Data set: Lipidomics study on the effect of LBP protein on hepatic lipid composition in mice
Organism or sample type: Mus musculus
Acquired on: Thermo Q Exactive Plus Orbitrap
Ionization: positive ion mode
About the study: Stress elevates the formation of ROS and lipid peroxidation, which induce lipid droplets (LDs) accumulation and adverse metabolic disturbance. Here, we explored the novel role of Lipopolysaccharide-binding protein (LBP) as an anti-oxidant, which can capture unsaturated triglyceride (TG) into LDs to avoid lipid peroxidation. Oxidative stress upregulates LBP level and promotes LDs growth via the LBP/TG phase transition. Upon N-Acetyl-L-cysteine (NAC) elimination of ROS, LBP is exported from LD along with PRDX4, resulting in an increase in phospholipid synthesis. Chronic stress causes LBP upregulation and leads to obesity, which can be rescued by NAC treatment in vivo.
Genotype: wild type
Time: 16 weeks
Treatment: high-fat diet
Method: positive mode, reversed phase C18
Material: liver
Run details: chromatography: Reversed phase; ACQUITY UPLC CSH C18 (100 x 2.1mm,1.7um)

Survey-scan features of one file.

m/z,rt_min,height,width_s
690.7886,15.40,5.7e5,6
1008.7886,15.40,1.6e5,8
908.7950,15.40,1.4e5,10
639.4993,15.40,1.2e5,10
236.1684,15.40,9.0e4,8
260.1505,15.40,7.2e4,204
1493.9468,15.42,1.1e6,7
1515.9304,15.42,5.7e5,7
365.1069,15.42,4.4e5,107
1496.0489,15.42,2.9e5,10
1487.9340,15.42,2.4e5,7
1494.4500,15.42,2.2e5,5
337.2749,15.42,1.9e5,15
1505.9406,15.42,1.9e5,5
1503.9062,15.42,1.7e5,7
1509.9161,15.42,1.6e5,7
712.6482,15.42,1.5e5,19
1525.8844,15.42,1.4e5,7
210.0806,15.42,1.0e5,15
617.5169,15.42,9.8e4,5
323.1866,15.42,7.6e4,186
251.1652,15.45,1.1e5,116
894.7454,15.45,1.1e5,12
942.7588,15.45,1.0e5,7
476.3087,15.45,8.1e4,140
738.6641,15.47,3.9e5,7
692.6012,15.47,2.1e5,6
766.6956,15.47,1.2e5,5
743.6192,15.49,2.2e5,6
666.5862,15.49,1.9e5,6
897.7527,15.49,1.8e5,18
634.5441,15.49,1.1e5,11
899.6994,15.49,8.5e4,10
1493.0281,15.51,9.7e5,7
1497.9809,15.51,4.1e5,7
625.5226,15.51,3.7e5,7
1475.9922,15.51,2.4e5,11
1519.9617,15.51,1.9e5,7
764.6797,15.51,1.8e5,8
769.6357,15.51,1.5e5,8
225.1133,15.56,8.5e4,230
1156.3337,15.58,1.1e6,5
1155.3326,15.58,8.7e5,5
1170.3469,15.58,5.0e5,4
898.7577,15.58,1.1e5,22
372.8833,15.58,8.7e4,33
896.7433,15.61,2.5e5,17
881.7625,15.61,1.3e5,11
922.7624,15.61,9.7e4,21
874.7905,15.61,8.9e4,16
843.7066,15.63,1.8e5,7
869.7243,15.63,1.2e5,14
838.7530,15.63,1.0e5,5
424.8984,15.63,1.0e5,43
864.7690,15.63,8.6e4,15
264.1971,15.65,7.4e4,210
294.8668,15.67,8.7e4,54
968.7746,15.70,1.5e5,7
895.7407,15.72,4.1e5,19
890.7844,15.72,2.8e5,19
1447.9664,15.72,1.9e5,7
866.7276,15.72,9.8e4,29
932.8104,15.72,8.5e4,7
1443.0123,15.74,4.0e5,8
918.8134,15.74,1.6e5,8
917.7996,15.74,1.5e5,22
916.7993,15.74,1.3e5,18
312.2543,15.74,9.9e4,301
1426.9882,15.74,8.3e4,7
681.4886,15.74,7.1e4,43
439.3823,15.74,7.1e4,99
1452.0010,15.77,1.4e6,7
1495.9621,15.77,7.2e5,7
892.7437,15.77,3.9e5,8
1517.9464,15.77,3.5e5,8
897.6994,15.77,2.3e5,10
1505.9236,15.77,1.4e5,5
942.7587,15.77,1.4e5,8
1489.9510,15.77,1.2e5,5
367.2488,15.77,1.1e5,61
1512.9396,15.77,1.0e5,5
369.3532,15.77,9.4e4,47
1491.9443,15.77,9.4e4,5
918.7593,15.79,6.9e5,16
627.5388,15.79,2.4e5,7
898.7722,15.79,1.2e5,11
1495.0434,15.81,6.2e5,8
923.7144,15.81,5.1e5,15
1499.9958,15.81,3.1e5,7
921.7616,15.81,1.8e5,29
939.6880,15.81,1.4e5,21
1521.9755,15.81,1.3e5,7
908.8117,15.83,8.4e4,12
944.7745,15.86,7.8e5,8
949.7302,15.86,6.1e5,8
965.7041,15.86,1.9e5,8
625.5229,15.86,1.1e5,6
973.8077,15.86,9.4e4,6
821.6670,15.88,9.0e4,21
1229.3511,15.91,1.1e6,5
